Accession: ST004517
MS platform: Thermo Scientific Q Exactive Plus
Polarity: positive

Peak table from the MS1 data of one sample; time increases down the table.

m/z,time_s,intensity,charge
339.290,805,1.1e6,-
328.321,805,7.0e5,1
570.385,806,3.2e6,1
449.327,806,1.8e6,2
658.473,806,1.7e6,1
492.363,806,1.3e6,2
311.164,806,8.3e5,-
730.531,806,8.3e5,1
534.364,806,7.2e5,-
587.405,806,5.2e5,2
539.319,806,5.2e5,-
336.544,807,2.6e6,2
427.314,807,2.3e6,2
357.057,807,1.9e6,2
282.279,807,1.6e6,-
599.116,807,1.4e6,-
577.134,807,1.3e6,-
470.350,807,1.0e6,2
642.442,807,9.1e5,1
378.571,807,7.4e5,-
300.290,807,5.2e5,-
792.567,808,1.4e6,-
405.301,808,1.2e6,-
448.337,808,7.2e5,2
565.392,808,5.5e5,2
322.259,808,3.8e6,1
255.232,808,3.4e6,-
450.204,808,3.3e6,-
235.169,808,2.5e6,-
433.178,808,2.0e6,-
267.618,808,9.4e5,-
388.306,808,8.6e5,-
371.279,808,7.0e5,-
502.290,808,5.1e5,-
543.378,808,5.1e5,2
748.541,809,3.0e6,1
428.373,809,2.7e6,1
249.185,809,2.2e6,-
327.214,809,1.8e6,-
295.227,809,1.6e6,-
305.232,809,7.6e5,-
277.216,809,6.6e5,-
440.314,810,2.0e6,1
586.416,810,1.0e6,-
349.258,810,8.1e5,-
521.366,810,7.4e5,2
267.126,810,7.4e5,-
630.443,810,6.1e5,-
716.479,810,5.2e5,-
498.363,811,3.7e6,1
288.641,811,3.6e6,2
308.279,811,3.5e6,1
542.389,811,2.0e6,1
371.240,811,1.8e6,1
291.253,811,1.4e6,-
415.266,811,1.3e6,-
549.315,811,8.1e5,-
104.107,811,7.8e5,-
643.462,811,7.6e5,-
642.405,811,7.2e5,1
499.352,811,6.9e5,2
804.567,811,5.8e5,1
697.489,811,5.2e5,2
459.293,811,5.1e5,-
480.344,812,2.0e6,1
599.436,812,1.3e6,-
621.418,812,1.2e6,1
477.340,812,6.7e5,2
555.410,813,3.0e6,1
577.392,813,2.7e6,1
500.360,813,1.5e6,2
570.421,813,9.3e5,-
541.538,813,5.2e5,-
533.365,814,4.6e6,1
614.410,814,3.3e6,1
478.348,814,2.9e6,2
110.522,814,1.4e6,-
504.342,814,1.0e6,1
653.463,814,6.4e5,2
656.457,814,5.1e5,-
263.237,815,3.8e6,-
351.251,815,2.4e6,-
526.394,815,1.7e6,-
353.177,815,1.1e6,-
631.450,815,7.0e5,2
685.473,815,6.3e5,1
394.204,815,6.2e5,-
302.269,815,5.3e5,-
456.335,815,3.8e6,2
329.268,815,1.7e6,-
468.389,815,1.6e6,-
89.058,815,1.3e6,-
311.258,815,1.2e6,-
510.354,815,6.1e5,-
790.588,816,4.5e6,1
151.096,816,4.0e6,-
424.363,816,2.7e6,1
195.123,816,2.2e6,-
89.507,816,1.9e6,-
380.336,816,1.8e6,-
89.060,816,1.5e6,-
110.522,816,1.4e6,-
609.437,816,1.3e6,2
239.149,816,1.3e6,-
85.102,816,1.2e6,-
85.100,816,1.1e6,-
97.425,816,8.4e5,-
387.285,816,7.9e5,2
133.086,816,7.5e5,-
458.812,816,6.6e5,-
773.562,816,5.9e5,1
487.325,816,5.7e5,-
555.293,817,4.2e6,1
438.343,817,2.0e6,1
850.609,817,1.5e6,-
425.808,817,1.3e6,-
473.363,817,9.8e5,-
436.800,817,9.3e5,-
501.354,817,5.2e5,-
272.258,818,1.4e6,-
595.285,818,1.0e6,1
587.424,818,9.4e5,2
532.384,818,9.2e5,-
334.628,818,5.2e5,-
412.309,819,2.8e6,2
488.358,819,2.3e6,-
403.795,819,1.5e6,2
468.308,819,1.5e6,1
394.317,819,1.1e6,1
414.786,819,1.1e6,-
524.298,819,7.0e5,1
395.282,819,6.1e5,-
405.261,819,2.6e6,-
383.279,819,1.4e6,-
227.128,819,1.4e6,-
565.411,819,1.0e6,2
543.398,820,1.0e6,2
830.229,820,6.4e5,-
219.175,820,6.1e5,-
466.330,820,5.1e5,-
628.427,821,2.0e6,1
548.370,821,8.2e5,-
510.355,822,2.0e6,1
473.363,822,1.8e6,1
455.352,822,7.4e5,1
723.487,822,7.3e5,1
270.243,822,6.7e5,-
497.324,822,6.0e5,-
325.685,822,5.9e5,-
644.458,822,5.2e5,-
716.515,823,1.3e6,1
499.372,823,1.3e6,2
540.534,823,1.2e6,-
521.384,823,1.1e6,2
600.432,823,1.1e6,1
700.484,823,7.5e5,1
515.319,823,6.3e5,-
594.414,823,5.1e5,2
679.460,823,2.1e6,1
657.478,823,1.6e6,1
556.406,823,1.3e6,-
788.572,823,6.8e5,1
331.284,823,6.4e5,-
572.401,823,5.2e5,2
635.434,825,2.9e6,1
613.452,825,2.8e6,1
508.376,825,1.8e6,1
477.358,825,1.2e6,2
500.360,825,1.1e6,-
550.387,825,6.2e5,2
395.277,826,3.1e6,1
355.284,826,2.6e6,1
373.295,826,1.1e6,-
279.159,826,3.2e6,1
149.023,826,1.8e6,-
478.348,826,1.8e6,2
269.248,826,1.0e6,-
301.141,826,6.9e5,-
554.525,826,5.2e5,1
214.217,827,4.8e6,-
319.224,827,7.2e5,-
528.374,827,6.4e5,2
144.982,828,3.8e6,-
279.232,828,3.7e6,1
456.335,828,3.6e6,2
672.452,828,2.9e6,1
791.157,828,1.6e6,-
228.232,828,1.5e6,-
506.361,828,9.9e5,2
485.355,828,7.2e5,-
672.488,829,1.7e6,-
338.269,829,7.2e5,-
425.808,829,6.7e5,-
336.274,830,1.6e6,-
526.431,830,1.6e6,-
341.230,830,1.5e6,-
682.484,830,9.0e5,-
484.347,830,7.6e5,2
319.248,830,7.5e5,-
628.463,830,4.5e6,1
385.256,830,3.0e6,-
806.583,830,2.7e6,1
412.308,830,1.4e6,-
290.269,830,1.0e6,-
110.522,830,8.3e5,-
403.796,830,8.2e5,-
363.274,830,6.6e5,-
688.483,830,6.1e5,-
414.787,830,5.1e5,-
468.353,831,4.5e6,1
760.541,831,4.0e6,1
512.379,831,3.4e6,1
326.196,831,2.2e6,-
556.405,831,2.0e6,1
515.318,831,1.6e6,-
395.277,831,1.6e6,-
600.431,831,1.4e6,-
285.170,831,1.3e6,-
510.363,831,1.3e6,-
89.059,831,1.2e6,-
303.181,831,1.2e6,-
85.100,831,1.1e6,-
441.329,831,1.0e6,-
475.302,831,1.0e6,-
390.321,831,6.4e5,-
97.425,831,5.9e5,-
598.551,831,5.0e5,-
482.324,832,3.8e6,1
452.313,832,2.6e6,1
146.980,832,1.9e6,-
429.282,832,1.3e6,-
174.128,832,8.6e5,-
509.287,832,7.5e5,-
473.308,832,6.2e5,-
660.470,832,5.8e5,2
570.421,832,5.1e5,-
438.378,833,4.1e6,1
723.486,833,1.5e6,-
551.394,833,9.0e5,-
89.060,833,8.7e5,-
638.458,833,8.7e5,2
676.426,833,7.7e5,-
848.629,834,2.6e6,1
679.459,834,1.6e6,1
545.365,834,8.6e5,-
357.300,834,7.8e5,-
536.379,834,7.7e5,-
541.334,834,6.5e5,-
394.352,834,2.4e6,-
529.381,834,1.4e6,2
632.400,834,9.8e5,1
435.810,834,6.5e5,2
507.368,835,3.0e6,2
635.434,835,2.4e6,1
588.373,835,1.7e6,1
613.451,835,1.5e6,-
616.444,835,8.4e5,2
644.458,835,8.0e5,-
568.541,835,7.3e5,1
353.266,836,4.1e6,-
569.426,836,2.7e6,1
480.308,836,2.5e6,1
313.274,836,2.5e6,-
686.468,836,1.8e6,1
331.284,836,1.7e6,-
501.339,836,1.6e6,-
594.431,836,1.1e6,2
424.819,836,1.0e6,2
350.327,836,8.1e5,-
414.358,836,5.3e5,-
342.300,837,3.6e6,-
364.282,837,3.1e6,-
544.347,837,2.2e6,1
396.219,837,1.8e6,1
247.242,837,1.6e6,-
655.459,837,1.0e6,-
213.185,837,8.2e5,-
199.169,837,6.6e5,-
476.842,837,6.4e5,-
700.447,837,4.7e6,1
525.399,837,4.4e6,1
457.313,837,3.5e6,-
705.403,837,3.2e6,1
359.315,837,2.4e6,1
600.431,837,1.4e6,-
758.525,837,1.0e6,1
732.546,838,2.8e6,1
500.322,838,2.4e6,1
572.418,838,1.4e6,2
465.820,838,1.1e6,-
908.650,838,1.0e6,-
261.242,838,9.7e5,-
505.277,838,6.4e5,-
623.434,838,6.0e5,-
97.424,838,5.8e5,-
556.405,839,3.8e6,-
482.404,839,3.2e6,-
774.556,839,1.7e6,1
526.431,839,1.3e6,-
89.058,839,7.2e5,-
541.891,839,5.7e5,-
693.475,839,5.2e5,-
764.478,839,5.1e5,-
413.287,840,3.9e6,-
438.378,840,3.8e6,1
864.624,840,3.1e6,1
432.815,840,2.4e6,2
394.352,840,2.1e6,1
85.100,840,1.7e6,-
85.102,840,1.5e6,-
550.405,840,1.4e6,2
165.112,840,1.2e6,-
391.305,840,7.6e5,-
475.303,840,6.6e5,-
110.522,840,6.1e5,-
601.421,840,5.2e5,2
528.392,841,1.5e6,2
443.807,841,1.4e6,-
846.614,841,8.7e5,1
720.452,841,7.8e5,1
649.448,841,5.5e5,-
647.571,841,3.2e6,-
410.803,841,2.2e6,2
456.295,841,1.9e6,1
504.305,841,1.8e6,1
676.426,841,1.3e6,1
289.138,841,8.0e5,2
461.250,841,7.9e5,-
100.112,841,7.6e5,-
702.499,841,6.9e5,-
378.209,841,6.4e5,-
579.407,841,6.2e5,2
536.379,841,5.7e5,-
554.058,841,5.5e5,-
539.048,841,5.2e5,3
421.794,842,2.0e6,2
369.261,842,1.8e6,-
283.224,842,1.1e6,-
557.394,842,7.4e5,2
356.352,842,7.0e5,1
402.290,842,5.9e5,-
730.494,843,2.0e6,1
632.400,843,1.6e6,1
506.379,843,1.4e6,2
658.472,843,8.6e5,1
228.232,843,7.6e5,-
462.335,843,6.2e5,-
781.527,844,8.1e5,1
535.381,844,7.2e5,2
299.258,844,3.8e6,-
320.280,844,3.0e6,-
614.447,844,1.0e6,-
605.423,844,9.5e5,-
440.322,844,7.4e5,-
281.247,844,6.8e5,-
588.374,845,2.4e6,1
737.501,845,1.7e6,1
81.393,845,1.3e6,-
715.519,845,6.1e5,-
429.282,845,5.8e5,-
1047.734,846,2.9e6,1
310.162,846,1.9e6,2
551.330,846,1.1e6,2
1069.716,846,6.7e5,1
513.368,846,6.5e5,2
544.348,847,3.4e6,1
693.475,847,2.2e6,1
558.448,847,1.9e6,-
671.494,847,9.8e5,-
507.368,847,8.0e5,2
549.303,847,6.5e5,-
491.355,847,6.1e5,2
380.301,848,2.7e6,1
484.366,848,1.1e6,2
689.494,848,5.8e5,2
582.557,848,5.4e5,1
818.583,848,3.4e6,1
627.467,848,2.3e6,-
485.355,848,1.6e6,2
598.452,848,1.2e6,-
774.556,848,9.3e5,-
665.423,848,8.3e5,-
110.522,848,5.8e5,-
823.538,848,5.3e5,1
200.201,849,1.4e6,-
518.374,849,7.3e5,-
500.321,850,3.4e6,1
463.342,850,1.9e6,2
394.316,850,1.6e6,1
505.277,850,1.4e6,-
730.530,850,1.4e6,1
336.274,850,9.1e5,-
399.272,850,9.1e5,-
441.329,851,3.0e6,2
583.441,851,3.0e6,1
744.509,851,1.2e6,1
614.447,851,1.1e6,1
628.499,851,7.8e5,-
621.397,851,7.5e5,-
492.363,851,7.3e5,2
